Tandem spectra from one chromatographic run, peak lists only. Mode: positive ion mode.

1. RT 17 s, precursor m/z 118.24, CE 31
# HIGH, above 25% of base peak
72.14	100.07
# MID, 5-25%
101.13	118.17	90.18	99.16	86.14	75.09	59.18	58.20	76.11	91.18
# LOW, below 5%
73.19	60.19	87.21	74.38	85.18

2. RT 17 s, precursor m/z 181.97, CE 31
# HIGH, above 25% of base peak
134.12	133.17	135.15	164.00
# MID, 5-25%
163.22	138.14	154.09	136.17
# LOW, below 5%
165.10	153.10	105.09	140.16	139.15	123.14	162.03

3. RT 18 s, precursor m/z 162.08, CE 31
# HIGH, above 25% of base peak
144.02	145.12	143.13	119.12	132.03
# MID, 5-25%
105.13	117.12	116.19	133.12	121.21	87.15	131.30	134.15	135.16	130.06	145.95	118.14	115.13	129.01	90.96
# LOW, below 5%
125.22	86.07	120.40	102.18	101.18	154.19	73.12	113.02	100.22	162.15	85.20

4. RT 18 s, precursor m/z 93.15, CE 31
# HIGH, above 25% of base peak
75.08
# MID, 5-25%
57.16

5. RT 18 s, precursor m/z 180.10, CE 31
# HIGH, above 25% of base peak
163.10	134.13	133.13	162.10
# MID, 5-25%
152.16	135.14	138.26	161.10	151.06	132.18	164.19
# LOW, below 5%
105.12	136.97	153.08	145.16	123.22	121.25	147.94	144.51	165.06	109.20

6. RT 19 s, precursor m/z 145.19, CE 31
# HIGH, above 25% of base peak
85.13	127.05
# MID, 5-25%
86.11	99.16	103.18

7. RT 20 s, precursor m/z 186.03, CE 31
# HIGH, above 25% of base peak
170.02	167.07	169.15	110.07	168.22
# MID, 5-25%
142.91	157.15	139.11	120.04	104.16	95.15	151.16	123.22	140.13	77.12
# LOW, below 5%
111.17	149.10	138.13	158.18	153.10	125.10	97.17	150.15	126.18	144.04

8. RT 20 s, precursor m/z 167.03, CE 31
# HIGH, above 25% of base peak
149.11	121.18	120.12	139.08	138.10	148.02
# MID, 5-25%
123.20	107.09	150.11	125.16	105.03	124.12	135.09	109.17	122.15	130.15
# LOW, below 5%
140.15	136.13	97.02	111.10	95.24	131.18	126.13	110.13	108.18	119.26	158.45	101.21	137.18

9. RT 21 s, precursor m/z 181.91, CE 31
# HIGH, above 25% of base peak
134.14	133.16	135.13
# MID, 5-25%
164.11	163.18	154.16	138.17	136.16
# LOW, below 5%
161.98	165.12	153.07	139.11	105.11	160.97	121.19	140.14

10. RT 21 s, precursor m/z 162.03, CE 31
# HIGH, above 25% of base peak
144.02	145.15	143.14	119.04	132.11	117.18
# MID, 5-25%
105.06	133.17	135.21	131.28	134.10	87.19	115.13	146.01	116.14	130.06	121.22	86.20	125.14	129.07	118.19	91.11	113.05	73.12
# LOW, below 5%
101.25	106.08	99.10	88.35	102.30	100.31	97.14	90.06	153.82	114.35	149.19	89.33

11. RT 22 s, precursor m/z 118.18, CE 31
# HIGH, above 25% of base peak
72.13	100.10
# MID, 5-25%
90.13	101.13	99.21	75.05	118.17	59.20	76.10	58.24
# LOW, below 5%
73.20	86.14	91.28	89.19	71.25	70.46

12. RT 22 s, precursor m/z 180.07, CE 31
# HIGH, above 25% of base peak
163.04	134.12	133.14	162.04	152.08
# MID, 5-25%
135.19	138.19	151.03	161.04	132.31
# LOW, below 5%
147.07	164.13	123.14	119.22	145.16	105.08	137.39	149.10	165.09	148.01	120.25	153.16	144.36

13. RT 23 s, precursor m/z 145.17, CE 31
# HIGH, above 25% of base peak
85.15	127.09
# MID, 5-25%
86.12	103.11
# LOW, below 5%
99.17

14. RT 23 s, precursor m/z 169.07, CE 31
# HIGH, above 25% of base peak
151.10	141.19
# MID, 5-25%
123.23	150.25	109.24	107.18	140.28	152.16
# LOW, below 5%
122.22	125.10

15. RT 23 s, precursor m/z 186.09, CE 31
# HIGH, above 25% of base peak
170.11	169.08	167.10	110.22	168.20
# MID, 5-25%
143.01	120.09	123.12	104.16	139.13	157.10	95.05	77.06	151.20	140.22
# LOW, below 5%
158.17	138.14	149.16	111.10	153.07	126.14	125.12	150.50	141.09	109.10

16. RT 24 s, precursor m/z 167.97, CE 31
# HIGH, above 25% of base peak
150.02	149.06	151.08	121.08	139.06	140.15
# MID, 5-25%
122.15	123.16	125.16	107.20	105.15	126.07	124.37	109.18	97.23	135.08	108.10	136.06
# LOW, below 5%
131.07	111.16	95.09	138.18	70.92	81.19	153.14	158.71	112.14	132.11	141.29

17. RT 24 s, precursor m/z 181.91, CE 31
# HIGH, above 25% of base peak
134.11	133.14	135.12	163.99
# MID, 5-25%
163.08	138.13	154.17	136.16
# LOW, below 5%
162.02	165.12	153.08	139.12	105.12	123.18	161.04	140.14

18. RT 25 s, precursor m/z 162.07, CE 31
# HIGH, above 25% of base peak
144.02	145.15	143.16	119.10
# MID, 5-25%
131.98	105.12	129.99	117.14	133.14	121.21	135.16	116.08	134.15	146.06	115.09	129.13	87.17	131.31	118.10
# LOW, below 5%
101.11	97.20	88.10	91.06	102.14	107.25	120.15	85.06	73.12	112.05	125.06	86.15	113.14	127.14	99.99

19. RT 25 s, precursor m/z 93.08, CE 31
# HIGH, above 25% of base peak
75.14
# MID, 5-25%
57.13

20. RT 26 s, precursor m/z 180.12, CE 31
# HIGH, above 25% of base peak
163.08	134.20	133.14	162.08
# MID, 5-25%
152.09	138.17	135.24	161.12	151.14	132.15
# LOW, below 5%
123.17	145.14	153.15	164.29	121.19	105.14	137.20

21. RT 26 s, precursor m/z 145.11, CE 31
# HIGH, above 25% of base peak
85.14	127.06
# MID, 5-25%
86.20
# LOW, below 5%
103.13	99.12

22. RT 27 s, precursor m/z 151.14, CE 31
# HIGH, above 25% of base peak
107.19	123.11	109.09	133.06	131.95
# MID, 5-25%
93.18	105.21	89.10	134.02	91.17	122.20	124.18
# LOW, below 5%
95.10	104.26	59.24

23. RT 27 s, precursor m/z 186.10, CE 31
# HIGH, above 25% of base peak
170.08	167.09	169.06	110.09	168.15
# MID, 5-25%
142.97	157.12	120.10	123.20	139.12	95.03	104.10	151.18	140.15	77.13	158.11	111.14
# LOW, below 5%
125.02	149.21	126.23	137.95	141.16	150.23	153.17	129.16	100.15

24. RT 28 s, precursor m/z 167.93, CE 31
# HIGH, above 25% of base peak
150.04	149.10	121.13	151.16	140.14	139.18	122.14
# MID, 5-25%
125.15	107.09	123.18	126.10	134.97	124.19	105.17	136.13	131.11	111.16	109.16	132.18
# LOW, below 5%
97.07	95.15	158.40	81.21	98.17	108.11	159.43	93.18	141.27	133.17	138.18	147.98

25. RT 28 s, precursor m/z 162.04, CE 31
# HIGH, above 25% of base peak
144.03	145.05	143.01	119.06
# MID, 5-25%
132.09	117.14	130.02	116.18	87.14	105.17	135.14	115.08	133.18	146.08	134.10	121.17	131.18	102.10	118.16	101.07	113.10	129.01	73.15
# LOW, below 5%
88.28	91.05	125.02	107.03	120.38	86.20	97.05	99.14	127.07	99.94	102.90

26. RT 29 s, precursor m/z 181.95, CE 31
# HIGH, above 25% of base peak
134.15	133.12	135.12
# MID, 5-25%
164.09	163.23	138.15	154.14
# LOW, below 5%
162.11	136.18	165.11	153.11	123.15	105.07	139.15	161.02	149.06

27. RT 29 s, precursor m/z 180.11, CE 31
# HIGH, above 25% of base peak
163.07	134.15	133.15	162.01	152.09
# MID, 5-25%
138.24	135.10	151.09	161.08	132.28
# LOW, below 5%
164.17	137.11	105.18	145.08	147.04	150.21	153.08	148.05	119.25	121.12

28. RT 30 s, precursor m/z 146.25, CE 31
# HIGH, above 25% of base peak
129.16	72.17
# MID, 5-25%
75.17	85.11	112.23	127.09
# LOW, below 5%
136.77	86.12	128.23	58.20

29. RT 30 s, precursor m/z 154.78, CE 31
# HIGH, above 25% of base peak
137.10	136.01	109.16
# MID, 5-25%
110.16	95.14	126.13	127.02	145.65	108.22	113.16	123.05	138.14	93.12	111.14	112.14	96.18
# LOW, below 5%
122.14	99.15	81.08	98.32	83.05	97.19	146.76	85.22	71.18	125.06	94.05	119.24

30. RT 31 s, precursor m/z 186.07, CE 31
# HIGH, above 25% of base peak
170.01	167.08	169.14	110.11	168.26
# MID, 5-25%
142.91	139.21	120.11	157.08	123.10	104.13	151.08	95.13	77.15	140.19	149.14	111.20
# LOW, below 5%
138.16	158.19	126.13	141.13	153.06	144.06	74.22	75.21	97.23	100.24	125.08

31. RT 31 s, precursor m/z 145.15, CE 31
# HIGH, above 25% of base peak
85.10	127.07
# MID, 5-25%
129.17	136.66	86.14	72.13	99.15
# LOW, below 5%
103.18	75.21	112.15	128.07

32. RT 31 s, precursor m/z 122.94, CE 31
# HIGH, above 25% of base peak
81.12	105.10	95.12
# MID, 5-25%
79.21	94.42	67.10	57.26	104.24	123.21
# LOW, below 5%
114.13	77.06	100.11	106.23	93.25	96.10

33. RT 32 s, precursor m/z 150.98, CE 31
# HIGH, above 25% of base peak
132.98
# MID, 5-25%
107.15	123.18	132.16	109.17
# LOW, below 5%
93.23	105.21

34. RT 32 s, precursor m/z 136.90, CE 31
# HIGH, above 25% of base peak
117.97	119.08	109.12
# MID, 5-25%
95.22	108.00	93.08	81.09	91.06	104.07	128.34	112.60	117.03	137.10	94.13	107.14	105.03
# LOW, below 5%
110.20	121.12	100.09	120.06	128.98	89.04

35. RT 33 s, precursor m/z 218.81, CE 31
# HIGH, above 25% of base peak
200.87
# MID, 5-25%
218.82

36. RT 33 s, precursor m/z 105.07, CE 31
# HIGH, above 25% of base peak
87.15

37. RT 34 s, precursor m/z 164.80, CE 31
# HIGH, above 25% of base peak
146.00	132.05	147.04	134.08	118.06
# MID, 5-25%
133.14	136.07	121.16	137.19	123.18	119.09	117.20	165.07	107.27	108.14	131.00	148.15
# LOW, below 5%
119.96	116.22	135.19	149.88	122.10	109.10	106.28	104.93

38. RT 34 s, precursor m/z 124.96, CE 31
# HIGH, above 25% of base peak
115.11	85.12	97.15
# MID, 5-25%
115.77	84.50	107.11	106.38	103.26	98.20	101.63	81.22	80.17	109.17	79.20
# LOW, below 5%
82.10	93.11	125.12	69.43	95.51

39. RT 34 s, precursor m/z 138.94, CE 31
# HIGH, above 25% of base peak
121.11
# MID, 5-25%
129.73	111.04	95.15	83.12	93.11	110.11	109.08	122.17	112.07
# LOW, below 5%
97.13	81.14	96.21	69.04	92.28

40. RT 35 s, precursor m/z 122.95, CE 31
# HIGH, above 25% of base peak
81.13	95.15
# MID, 5-25%
105.14	79.15	67.15	57.06	103.08	103.91	96.03	94.13
# LOW, below 5%
75.06	106.35	60.99	102.03

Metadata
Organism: Rattus norvegicus
Mass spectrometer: Thermo Q Exactive Orbitrap
Study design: Study of cerebral metabolite pools in rat brain after acute cocaine injection and after withdrawal following repeated cocaine, compared with controls.
Method: positive mode, reversed phase C18-PFP
Material: brain tissue
Run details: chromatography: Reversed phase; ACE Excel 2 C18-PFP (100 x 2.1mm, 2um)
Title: Cocaine administration and withdrawal
